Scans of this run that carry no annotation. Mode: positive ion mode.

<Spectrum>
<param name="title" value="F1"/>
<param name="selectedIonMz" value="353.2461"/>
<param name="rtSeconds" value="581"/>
<peak_mz>77.0867 84.0883 86.0962 93.0266 97.1039 117.0727 118.0478 142.1663 155.1798 157.0533 166.0637 184.0341 184.0735 185.0819 202.8925 221.2234 250.2317 256.2613 264.2686 265.2715 266.2749 283.1314 294.2332 295.2847 313.2906 315.1724 331.3116 332.2662 332.2989 343.2179 343.2889 343.7874 344.3003 351.3081 351.6633 353.2446</peak_mz>
<intensity>303 259 187 250 259 250 178 178 223 419 178 187 10000 847 205 214 223 740 4451 1837 178 232 241 223 187 384 455 205 223 285 3086 856 223 500 196 1758</intensity>
</Spectrum>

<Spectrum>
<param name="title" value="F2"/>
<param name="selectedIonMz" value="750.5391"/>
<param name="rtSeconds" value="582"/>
<peak_mz>121.1041 132.9903 146.9826 184.0722 185.0770 203.1767 339.3027 361.2725 362.2789 364.2621 387.2038 387.2932 388.2948 390.2804 391.2812 464.3199 475.9049 484.2771 510.2956 577.5147 578.5300 579.5198 584.9397 594.6240 609.5251 610.5258 611.5245 688.5253 706.5405 725.5660 726.8633 746.5106 746.5600 747.5798 748.5922 750.5449</peak_mz>
<intensity>445 505 554 7930 481 529 686 3489 999 505 445 2081 529 2720 445 433 457 554 698 1444 1829 529 481 481 2239 746 457 445 602 529 493 481 1251 1469 746 10000</intensity>
</Spectrum>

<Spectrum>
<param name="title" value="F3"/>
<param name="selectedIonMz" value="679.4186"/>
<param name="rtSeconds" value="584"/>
<peak_mz>124.9967 137.1337 150.1265 159.1053 167.0583 184.0434 184.0741 197.9905 219.1749 287.9700 288.0752 297.1613 303.3717 311.2529 389.1243 389.2000 405.2710 422.2956 465.9659 473.2386 490.2621 520.7130 534.4163 535.3972 536.3991 536.4944 553.2536 574.3370 584.6292 592.2834 654.0284 670.4404 675.5122 676.4450 677.4004 679.4182</peak_mz>
<intensity>162 110 105 143 148 138 3738 186 315 114 167 100 148 124 134 143 105 148 129 105 172 138 105 105 129 143 129 105 138 129 100 114 110 143 553 10000</intensity>
</Spectrum>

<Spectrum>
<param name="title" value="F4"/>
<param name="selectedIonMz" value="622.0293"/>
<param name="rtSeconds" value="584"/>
<peak_mz>138.0522 151.9404 204.0552 212.9158 221.9256 223.0344 227.9227 228.0989 287.9453 289.9551 291.9459 297.2477 310.9985 311.9470 331.9533 353.1540 411.9654 413.9744 415.9679 438.7712 455.1972 456.8862 461.2794 477.9853 516.0491 531.2990 532.7094 540.0073 553.2380 558.0234 571.8433 574.2602 599.3063 602.8767 619.3719 622.0246</peak_mz>
<intensity>399 568 399 583 383 491 429 399 936 537 813 383 751 522 552 429 399 399 368 690 460 368 445 706 460 598 383 1151 537 552 445 414 399 383 598 10000</intensity>
</Spectrum>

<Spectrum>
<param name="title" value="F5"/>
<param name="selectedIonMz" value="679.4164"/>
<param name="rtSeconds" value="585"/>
<peak_mz>125.0011 126.0231 129.0879 163.1130 184.0734 185.0779 219.1741 222.1138 252.0891 295.1877 312.2590 324.0345 325.1880 346.2429 346.8391 379.2468 397.7809 412.2079 413.8410 422.7311 437.2444 497.3867 498.1407 501.4240 504.3276 560.3156 593.0189 593.2924 600.4440 603.3752 623.4246 665.9792 676.4808 676.9098 677.4265 679.4185</peak_mz>
<intensity>291 291 218 167 5151 386 444 247 226 160 167 189 247 182 240 298 146 233 160 204 211 211 255 204 146 226 226 233 211 204 153 262 233 247 408 10000</intensity>
</Spectrum>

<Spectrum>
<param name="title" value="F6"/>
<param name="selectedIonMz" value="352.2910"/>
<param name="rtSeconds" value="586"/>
<peak_mz>79.0544 87.1029 97.1003 109.0966 117.0718 124.9982 133.9771 176.9158 184.0722 185.0680 186.0786 195.1396 213.1901 236.0714 251.2716 256.2633 257.2748 263.2391 264.2704 265.2262 265.2723 265.9393 285.9134 313.3100 322.2593 323.7184 325.2003 331.3053 332.2352 335.2833 343.2897 343.7849 344.2864 350.2634</peak_mz>
<intensity>346 487 204 314 362 1525 346 566 10000 314 346 566 645 487 314 1383 378 299 8115 362 1588 267 346 393 283 330 535 991 346 236 1053 1257 535 598</intensity>
</Spectrum>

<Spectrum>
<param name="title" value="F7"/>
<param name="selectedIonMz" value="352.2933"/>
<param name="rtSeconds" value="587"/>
<peak_mz>75.0254 83.0831 96.0858 107.0584 117.0738 125.0019 127.0929 131.0895 135.1075 163.1464 184.0752 184.9517 186.0796 217.9414 239.1996 246.0981 256.2667 261.2313 262.0215 264.2694 265.2730 279.1433 298.8640 301.2482 313.2980 319.9161 320.6685 331.3000 332.3068 342.6716 343.2074 343.2362 343.2856 343.7613 343.7926 344.2861</peak_mz>
<intensity>684 470 620 705 833 1175 534 684 684 620 10000 577 940 491 555 598 1410 491 598 9810 2201 534 491 513 534 726 769 1453 897 705 1196 641 7842 641 2671 769</intensity>
</Spectrum>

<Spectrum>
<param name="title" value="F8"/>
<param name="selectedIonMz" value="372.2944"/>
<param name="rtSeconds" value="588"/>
<peak_mz>79.0532 154.9404 165.9446 168.9802 180.9548 183.1394 198.9635 206.2556 216.9890 220.9985 245.1373 258.0359 261.1591 264.2773 265.2345 265.2707 269.3024 276.0521 284.2461 287.0820 295.2628 303.1992 308.0671 308.0881 309.0065 309.2618 312.3065 313.0002 315.6984 326.2921 337.1718 339.1520 355.2629 370.2454 370.2854 372.2960</peak_mz>
<intensity>1125 1208 1000 667 792 1417 1166 958 1583 667 667 2583 1000 1083 833 792 1666 792 1208 709 1542 958 750 709 792 750 1166 917 667 1292 709 1333 625 1250 667 10000</intensity>
</Spectrum>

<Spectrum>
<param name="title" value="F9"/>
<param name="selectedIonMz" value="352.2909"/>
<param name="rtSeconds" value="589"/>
<peak_mz>77.0075 85.0929 117.0713 125.0189 166.9687 184.0734 184.2325 185.0513 185.0798 212.8476 212.9334 213.0144 239.2302 243.2172 256.2648 262.1413 264.2692 265.2725 266.2730 279.2311 312.1261 331.2999 332.3083 333.3004 340.3804 343.2148 343.2902 343.7854</peak_mz>
<intensity>580 507 966 411 483 9155 531 362 531 411 435 435 386 362 918 266 10000 991 435 555 822 1836 386 555 749 724 2102 604</intensity>
</Spectrum>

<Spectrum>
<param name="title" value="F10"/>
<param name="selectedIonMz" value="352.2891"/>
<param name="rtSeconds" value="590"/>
<peak_mz>85.1025 86.0902 93.0390 95.0632 109.0990 124.9991 125.1306 135.1168 137.1321 151.1500 167.1117 168.0169 184.0739 185.0805 243.1400 248.8744 256.2610 264.2693 265.2737 266.2664 267.8424 272.2540 301.7455 313.2878 322.7782 328.8813 331.2980 331.3807 332.3110 333.2915 335.1831 343.2881 343.7824 349.3164 350.3430</peak_mz>
<intensity>406 491 641 620 449 748 256 449 491 470 534 278 10000 534 449 513 769 9980 598 940 278 513 534 427 577 320 1752 491 919 449 320 3569 555 406 470</intensity>
</Spectrum>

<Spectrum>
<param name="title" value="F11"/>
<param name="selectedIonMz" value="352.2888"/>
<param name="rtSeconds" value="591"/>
<peak_mz>77.0050 86.0970 89.0418 104.1081 120.0506 124.9987 137.1217 143.0884 161.0927 162.8690 183.9957 184.0729 184.9276 185.0851 208.2077 217.0669 224.2379 239.2426 256.2581 264.2689 265.2291 265.2735 283.1759 297.3060 303.9441 304.9178 308.2417 329.6738 330.8143 331.3006 332.9747 343.1884 343.2842 343.7959 344.2926 344.7946</peak_mz>
<intensity>613 325 388 288 275 538 300 263 413 388 313 10000 275 363 551 288 263 263 651 4707 375 939 288 400 313 325 313 288 300 601 475 350 3254 1139 626 400</intensity>
</Spectrum>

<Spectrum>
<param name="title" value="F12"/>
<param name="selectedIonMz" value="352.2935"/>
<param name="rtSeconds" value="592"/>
<peak_mz>86.1024 95.0090 125.0013 126.0069 131.0888 135.9228 151.0683 169.0322 184.0722 185.0781 187.8291 189.0105 198.2254 198.9015 256.2661 264.2685 265.2701 275.6929 277.1117 294.0169 312.2704 313.2131 313.2978 326.9142 331.2949 332.3022 343.2885 343.7888 345.2223</peak_mz>
<intensity>570 464 1604 499 499 374 392 535 10000 1177 285 356 285 428 624 7700 695 499 446 249 464 374 553 285 873 446 3154 1248 428</intensity>
</Spectrum>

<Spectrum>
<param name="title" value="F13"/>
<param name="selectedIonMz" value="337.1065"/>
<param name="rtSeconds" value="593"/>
<peak_mz>131.0011 137.1265 143.9837 192.1007 209.0860 233.1724 253.9861 279.1855 291.1206 295.2255 295.8828 299.7566 302.7043 315.1228 318.2651 329.9684 335.2250 337.1033</peak_mz>
<intensity>707 900 515 707 611 771 515 707 740 450 771 418 900 675 836 611 611 10000</intensity>
</Spectrum>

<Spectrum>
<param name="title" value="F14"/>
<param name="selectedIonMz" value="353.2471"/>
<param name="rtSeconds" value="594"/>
<peak_mz>77.0066 81.0685 85.1012 86.1058 104.1051 113.1335 125.0000 180.8886 184.0736 185.0807 194.0319 196.2006 217.9421 225.2174 227.9780 256.2633 261.8671 264.2697 265.2382 265.2731 266.2578 306.8432 308.2694 315.2591 326.1723 326.8149 331.2996 333.2367 342.8121 343.2909 343.7857 350.9850 351.1944 351.2221 351.2829 353.2461</peak_mz>
<intensity>397 377 417 516 476 555 992 397 10000 912 496 317 278 516 317 516 337 8315 476 2123 317 536 456 476 496 397 2678 516 516 2876 2600 377 377 774 377 4326</intensity>
</Spectrum>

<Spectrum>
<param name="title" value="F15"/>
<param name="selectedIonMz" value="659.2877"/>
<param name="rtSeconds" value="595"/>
<peak_mz>81.0020 101.0968 127.0730 158.9820 167.0354 210.1150 242.0099 246.0493 253.1426 275.1001 296.1608 329.1690 339.0260 345.2047 346.2089 352.6602 392.1789 429.7014 516.1623 522.5248 529.4074 529.9139 562.6679 582.2400 583.1960 583.2396 591.9852 597.0627 639.3094 644.5647 655.1799 655.4353 656.1945 657.2406 657.3869 659.2878</peak_mz>
<intensity>148 133 133 148 122 107 138 107 143 117 112 117 122 117 112 112 122 107 138 148 128 122 122 133 122 112 122 117 153 117 122 128 117 148 194 10000</intensity>
</Spectrum>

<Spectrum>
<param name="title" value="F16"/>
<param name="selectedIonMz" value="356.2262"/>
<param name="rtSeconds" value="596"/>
<peak_mz>85.0657 85.1004 87.0076 88.0202 95.0870 113.0397 115.9667 117.0693 123.1162 132.0114 132.0649 134.0053 135.0844 137.1285 175.1380 183.2130 185.0802 233.8823 313.2800 331.1669 331.2126 331.2649 331.3088 331.6911 332.2993 354.2625 354.3125 354.4162 356.2263</peak_mz>
<intensity>821 1829 1008 1119 933 485 1082 821 933 5747 1119 895 671 970 933 858 970 746 1045 1045 671 1231 3433 970 1008 821 1829 821 10000</intensity>
</Spectrum>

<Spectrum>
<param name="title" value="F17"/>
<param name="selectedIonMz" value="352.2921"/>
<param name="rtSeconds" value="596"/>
<peak_mz>86.0072 95.0897 103.0578 132.0129 163.1164 184.0739 222.2163 230.8704 239.2373 256.2645 257.2556 264.2182 264.2701 265.2670 294.1977 313.2611 313.2876 329.1644 331.3037 334.2241 336.1595 343.2935 343.7854 344.2933 344.7899 349.3132 350.2724</peak_mz>
<intensity>493 740 471 538 426 10000 583 426 359 538 650 740 5425 381 471 359 875 448 2600 718 426 471 1749 673 336 740 426</intensity>
</Spectrum>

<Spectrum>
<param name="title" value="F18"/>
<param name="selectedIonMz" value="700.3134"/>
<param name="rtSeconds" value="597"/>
<peak_mz>86.0956 125.0004 184.0736 185.0780 581.2396 637.3004 638.3073 659.1906 659.2891 660.2871 661.2910 677.2984</peak_mz>
<intensity>101 276 10000 444 177 253 193 125 3037 978 148 125</intensity>
</Spectrum>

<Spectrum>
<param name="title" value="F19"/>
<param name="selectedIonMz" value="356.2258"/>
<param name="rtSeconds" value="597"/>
<peak_mz>85.1015 86.0037 95.0191 108.0138 109.0978 118.9226 123.1193 132.0135 133.0157 139.1462 145.1057 147.0820 175.1334 218.9934 295.2217 313.2498 313.2943 317.1049 331.3109 332.3029 333.8373 347.2615 350.3107 354.2116 354.3157 354.4182 356.2265</peak_mz>
<intensity>543 498 498 792 498 814 543 5342 634 520 249 634 475 588 453 498 385 724 2489 588 520 543 339 249 3711 498 10000</intensity>
</Spectrum>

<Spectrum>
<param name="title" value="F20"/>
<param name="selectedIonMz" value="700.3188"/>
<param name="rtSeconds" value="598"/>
<peak_mz>124.9995 184.0735 185.0760 186.0785 637.2971 659.2878 660.2977 700.3273</peak_mz>
<intensity>623 10000 390 180 152 1344 637 109</intensity>
</Spectrum>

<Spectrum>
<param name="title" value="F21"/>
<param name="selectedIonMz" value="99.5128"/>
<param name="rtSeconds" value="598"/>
<peak_mz>87.0037 88.0024 88.0231 97.0096 97.0281 97.0888 98.0046</peak_mz>
<intensity>6523 4783 5073 10000 4348 4348 4348</intensity>
</Spectrum>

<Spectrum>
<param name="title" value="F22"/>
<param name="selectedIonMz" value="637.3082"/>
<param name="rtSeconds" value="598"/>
<peak_mz>162.1372 173.0186 175.0057 175.1815 180.0111 184.0651 193.0212 239.0467 255.1675 257.1247 264.2645 296.9197 304.9027 319.0980 331.0074 337.0273 337.2700 343.0706 360.0340 393.0900 398.3104 418.6972 504.3481 512.9117 527.1714 529.0780 580.9411 581.1562 581.2509 582.2433 585.2725 594.5503 600.6406 605.0831 635.4505 637.3038</peak_mz>
<intensity>456 675 420 730 475 402 493 858 438 529 475 602 602 475 475 3450 475 511 475 2354 547 493 475 529 475 475 602 493 4817 2957 438 456 511 438 767 10000</intensity>
</Spectrum>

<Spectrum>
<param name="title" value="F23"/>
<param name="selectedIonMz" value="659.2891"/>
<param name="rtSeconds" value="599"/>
<peak_mz>105.1089 131.0851 140.0673 144.0790 174.0358 175.1272 182.8723 188.9976 203.0040 252.2315 274.0782 276.1009 293.1791 294.9587 301.2081 332.3885 338.8490 370.2343 380.7747 400.3146 408.7747 419.1443 419.7808 435.8311 437.8012 454.1472 531.8828 549.1403 609.8300 615.6033 615.9940 628.3271 646.4648 657.2299 657.3893 659.2903</peak_mz>
<intensity>1461 749 1011 1086 861 974 1011 749 861 712 1011 1161 1161 749 787 824 712 712 787 1161 1049 749 824 1236 899 824 1273 861 1349 861 899 1236 1161 1573 749 10000</intensity>
</Spectrum>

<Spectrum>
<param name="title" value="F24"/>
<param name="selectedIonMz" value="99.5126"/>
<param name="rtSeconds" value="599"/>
<peak_mz>88.0027 89.9396 97.0086 98.0088</peak_mz>
<intensity>3809 5874 8413 10000</intensity>
</Spectrum>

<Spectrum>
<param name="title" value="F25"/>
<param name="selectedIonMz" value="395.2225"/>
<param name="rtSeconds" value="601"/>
<peak_mz>115.9625 140.9865 145.0196 158.9874 163.9790 173.0089 174.9917 177.0067 181.0265 185.0143 187.0352 189.0056 191.0171 199.0027 199.0261 203.0102 227.0575 311.1507 313.1740 313.2021 329.1819 331.1613 333.1708 334.2581 349.1895 351.1870 351.8292 356.2313 367.1946 369.1987 370.2108 372.2049 373.1946 374.2009 393.3052 395.2223</peak_mz>
<intensity>1581 1654 1985 1912 1213 2242 2021 1654 1287 1948 1323 6104 1360 2096 1544 1802 2021 1396 1508 1729 1434 2354 1802 1360 10000 2169 1287 1323 7832 3088 1838 6655 1213 2537 2942 3750</intensity>
</Spectrum>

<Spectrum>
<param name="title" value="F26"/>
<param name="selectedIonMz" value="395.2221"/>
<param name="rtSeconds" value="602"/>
<peak_mz>116.9779 131.0045 142.0209 157.0140 172.0260 172.9772 174.9888 176.9831 177.0021 184.9856 189.0060 191.0002 191.0195 203.0221 205.0219 207.0568 209.0911 259.0910 310.1648 327.1821 331.1822 349.1861 351.1578 351.1863 353.2883 354.2022 356.1915 367.2016 368.2104 369.1930 372.2050 373.2107 374.2007 390.2459 393.2970 395.2251</peak_mz>
<intensity>1003 945 1003 974 1318 945 1633 1833 1433 1548 5532 1003 2407 3840 1204 917 1232 1204 1719 917 2350 4441 1461 1833 1232 1346 1175 6333 945 3896 10000 2035 3008 945 1118 1576</intensity>
</Spectrum>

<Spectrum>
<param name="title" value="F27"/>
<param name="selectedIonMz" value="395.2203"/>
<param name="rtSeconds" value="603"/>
<peak_mz>116.9709 133.1036 159.0308 173.0096 174.9934 176.9868 181.0504 185.9929 189.0067 190.9973 196.9873 203.0192 229.0774 260.9699 311.1353 313.1687 315.1690 331.1761 333.1733 334.1832 348.1730 349.1888 350.2053 351.1833 353.1870 354.1945 367.2005 368.2083 369.1978 370.2100 372.2050 373.2076 374.2156 390.2180 393.2937 395.2240</peak_mz>
<intensity>1469 803 969 1219 4683 2438 1136 1108 2991 1136 1136 2133 803 803 1163 1274 831 2327 1163 1635 831 4626 942 2715 886 1357 6592 1663 2383 1578 10000 1884 2078 1469 1219 1025</intensity>
</Spectrum>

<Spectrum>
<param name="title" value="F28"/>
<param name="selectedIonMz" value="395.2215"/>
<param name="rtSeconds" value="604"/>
<peak_mz>115.9628 116.9826 131.0012 142.9953 145.0021 174.9889 176.9904 177.0112 184.9924 185.0172 189.0073 191.0065 193.0174 199.0090 209.0809 215.0498 225.0364 225.0927 228.0651 259.0825 269.1012 300.8641 331.1748 337.1755 347.1908 348.2120 349.1875 353.2783 367.2021 368.2035 369.1963 370.2033 372.2060 374.1982 392.2163 393.2901</peak_mz>
<intensity>1090 2482 1842 1015 1390 1880 1992 1954 1241 1428 2218 1692 1428 1316 1241 1090 1466 1090 1316 1203 1578 1354 2142 1128 1241 1090 5601 1053 6279 2218 3384 1578 10000 2142 1090 1918</intensity>
</Spectrum>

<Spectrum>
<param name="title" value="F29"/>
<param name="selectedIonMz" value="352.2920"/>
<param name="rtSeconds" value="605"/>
<peak_mz>77.0056 93.0345 95.0863 99.0791 125.0053 142.1706 184.0730 185.0809 191.1805 208.2064 211.0863 212.1377 217.9720 224.0932 225.1012 254.2435 256.2637 264.2690 265.2803 266.2766 292.1708 313.1903 314.2044 329.2480 331.2157 331.3047 331.9358 332.3109 333.2676 343.2840 343.7900 346.3163 349.2138 350.2044</peak_mz>
<intensity>1108 748 748 693 554 582 10000 443 1025 693 609 360 332 1108 554 471 582 4128 1635 554 776 443 499 554 720 1606 776 693 776 2576 1495 416 499 443</intensity>
</Spectrum>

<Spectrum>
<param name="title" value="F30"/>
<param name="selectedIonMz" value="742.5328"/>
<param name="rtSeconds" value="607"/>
<peak_mz>79.0549 86.0975 137.1292 139.1101 140.0716 146.9796 157.1272 158.9847 161.0989 164.0120 184.0735 220.9844 221.2333 264.2401 270.0346 292.1021 309.2789 312.2585 338.2914 399.2219 431.7064 439.1777 478.3321 511.9194 576.5475 598.5268 599.4927 601.3973 601.5181 602.5197 603.5247 691.5457 694.9214 735.6310 740.5287 742.5417</peak_mz>
<intensity>724 898 754 812 812 1508 1044 1130 667 696 6201 782 986 667 812 667 2695 754 1044 840 986 1014 696 754 724 1044 1855 1160 10000 4897 2581 754 870 754 1565 4724</intensity>
</Spectrum>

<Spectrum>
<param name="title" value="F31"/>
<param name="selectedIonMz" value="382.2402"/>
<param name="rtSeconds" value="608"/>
<peak_mz>81.0734 86.0074 88.0034 111.0824 132.0119 133.0187 134.0079 161.0146 189.8804 233.2273 251.2417 251.9035 287.1155 310.8593 313.2161 333.8638 338.2121 338.2413 339.2045 343.1860 349.2621 364.2268 365.2435 382.2401</peak_mz>
<intensity>1630 3789 1542 1454 7490 925 837 1322 1630 2423 1410 925 881 485 1454 837 749 837 749 485 881 1498 1013 10000</intensity>
</Spectrum>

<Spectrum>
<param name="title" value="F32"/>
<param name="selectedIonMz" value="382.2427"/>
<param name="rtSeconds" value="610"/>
<peak_mz>93.0707 95.0189 111.0781 118.9814 131.0066 140.9952 152.9950 162.0727 169.0010 181.0558 184.1259 185.1301 189.0121 195.0693 199.0293 201.0147 269.1075 310.8445 311.2301 313.2116 315.0105 331.8380 337.1593 338.3454 339.1844 341.1873 342.9816 358.1830 358.8365 359.1870 360.1909 363.7503 364.2284 369.7450 380.2118 382.2425</peak_mz>
<intensity>1327 1042 948 1279 1327 1327 2749 1232 1279 995 1138 1042 1185 948 1042 948 1375 1754 1185 1185 1042 1232 1991 2180 5073 1042 1516 1138 1327 1611 1090 1138 2228 1090 1564 10000</intensity>
</Spectrum>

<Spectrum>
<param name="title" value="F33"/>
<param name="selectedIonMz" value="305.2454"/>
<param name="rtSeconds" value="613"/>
<peak_mz>113.0606 134.9934 159.0945 176.0914 176.1376 216.8777 238.9146 275.1603 303.7179 305.2477</peak_mz>
<intensity>511 742 409 511 461 435 537 435 281 10000</intensity>
</Spectrum>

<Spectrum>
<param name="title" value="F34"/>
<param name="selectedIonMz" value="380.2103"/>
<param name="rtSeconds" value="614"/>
<peak_mz>131.0022 142.9968 153.0080 157.0161 165.0183 167.0387 170.9944 171.0282 174.9913 176.9864 185.0113 189.0044 191.0004 192.0387 199.0260 203.0228 213.0423 217.0348 219.0359 223.0969 241.0712 274.0988 318.1351 335.1497 337.1650 339.1095 339.1837 341.1771 355.1955 357.1950 358.1992 359.1914 360.1938 378.2453 378.2940 380.2131</peak_mz>
<intensity>569 483 408 934 451 687 569 526 2654 602 1740 2942 462 408 623 1171 881 1138 526 462 773 440 408 526 838 408 2030 934 645 10000 1128 1622 569 515 848 709</intensity>
</Spectrum>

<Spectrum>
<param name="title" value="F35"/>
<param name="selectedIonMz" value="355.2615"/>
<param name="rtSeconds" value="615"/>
<peak_mz>75.0270 89.0430 95.0181 104.0150 110.9582 111.0427 140.9852 174.0198 183.0430 184.0729 221.8779 245.2326 254.2421 257.1620 262.2500 266.2519 278.2570 278.8093 282.1332 296.2800 331.3028 332.3037 335.3092 338.2131 353.2376 353.2915 355.2595</peak_mz>
<intensity>1207 530 311 475 493 530 384 548 658 1207 493 329 366 347 366 1078 402 293 439 347 1481 366 402 530 585 1627 10000</intensity>
</Spectrum>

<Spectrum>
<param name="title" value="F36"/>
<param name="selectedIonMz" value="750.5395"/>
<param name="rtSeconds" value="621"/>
<peak_mz>95.0841 123.0831 124.9993 159.1227 184.0745 185.0823 239.2492 264.2691 265.2749 286.2372 303.0950 339.2815 361.2703 362.2745 365.2667 387.2825 390.2818 435.2354 484.2786 575.5103 576.5129 577.5176 578.5133 579.5350 603.5459 605.5239 609.5292 610.5240 631.9963 729.5168 746.5527 747.4696 747.5356 747.5829 748.5682 750.5428</peak_mz>
<intensity>610 517 836 411 10000 902 424 995 570 438 464 478 1021 597 478 1088 411 411 504 464 544 2891 915 1021 411 530 1698 889 517 411 729 504 782 1420 1552 2983</intensity>
</Spectrum>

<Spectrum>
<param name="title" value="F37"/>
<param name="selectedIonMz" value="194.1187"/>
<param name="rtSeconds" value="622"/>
<peak_mz>74.8976 107.0459 131.9509 135.0430 136.0516 149.0588 153.1381 165.9779 170.9460 170.9944 192.1496 194.1201</peak_mz>
<intensity>1000 741 778 1704 1185 1222 852 482 741 630 926 10000</intensity>
</Spectrum>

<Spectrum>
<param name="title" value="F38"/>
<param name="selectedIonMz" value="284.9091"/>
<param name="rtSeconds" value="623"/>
<peak_mz>100.1190 111.0738 139.1125 149.1156 153.1245 155.9761 173.8897 178.8882 185.1493 192.1813 192.8736 195.1688 199.1717 205.1981 205.8829 208.1515 210.8787 212.9692 217.8929 220.8652 220.8845 233.9072 239.2067 241.2721 242.2861 243.1403 243.8865 246.8869 248.9094 251.9160 253.9040 259.9041 261.8909 265.2506 283.1288 283.1553</peak_mz>
<intensity>3508 5441 3508 3159 4386 4737 5966 3508 3860 3508 6492 4561 3333 2807 4036 8424 5614 4911 3333 4911 5089 3159 4386 3508 4561 3860 2983 4561 4737 3860 5788 3684 3684 7017 10000 4212</intensity>
</Spectrum>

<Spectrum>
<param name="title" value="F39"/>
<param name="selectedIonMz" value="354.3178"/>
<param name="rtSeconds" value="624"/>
<peak_mz>75.0288 86.0935 93.0359 95.0166 95.0346 111.1127 125.0023 127.0901 143.0001 147.0849 149.0816 165.1019 184.0276 184.0718 184.1125 185.0284 185.0773 186.0735 224.1751 231.2143 240.0981 258.8824 264.2268 264.2757 267.2344 304.3621 311.1828 331.3062 331.8317 333.8089 343.7273 343.7739 344.2940 351.9208 352.3642 354.3181</peak_mz>
<intensity>1209 817 817 1405 751 784 850 1078 654 1078 588 654 1993 10000 915 588 980 686 751 784 751 751 1111 3169 654 1111 850 3496 980 719 654 686 1797 588 621 5098</intensity>
</Spectrum>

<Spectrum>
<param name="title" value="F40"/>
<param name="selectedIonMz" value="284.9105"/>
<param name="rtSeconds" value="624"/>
<peak_mz>88.0714 109.1025 117.0929 153.1377 157.1264 164.1483 179.1790 181.9321 185.1912 189.8804 210.8856 213.1862 227.0891 228.8927 230.8829 234.9058 237.9308 238.8921 239.1283 242.2703 243.2921 243.8961 247.8764 247.8982 251.9106 253.9118 256.8852 261.8916 265.2410 266.2430 279.1544 279.2321 279.9068 281.9007 283.1919 283.2258</peak_mz>
<intensity>2898 2898 4494 4929 2898 3769 3043 3333 1884 4784 2465 5506 3333 1739 3188 2610 4059 5074 4204 3623 4639 9130 2320 3188 3623 2465 3188 10000 4349 3623 2029 3478 5796 3188 2465 2753</intensity>
</Spectrum>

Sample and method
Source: Mus musculus
Mass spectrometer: maXis
Preparation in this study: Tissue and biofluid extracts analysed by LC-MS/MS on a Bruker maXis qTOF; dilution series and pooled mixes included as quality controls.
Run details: material: fetal intestine; treatment: saline, Streptococcus
Data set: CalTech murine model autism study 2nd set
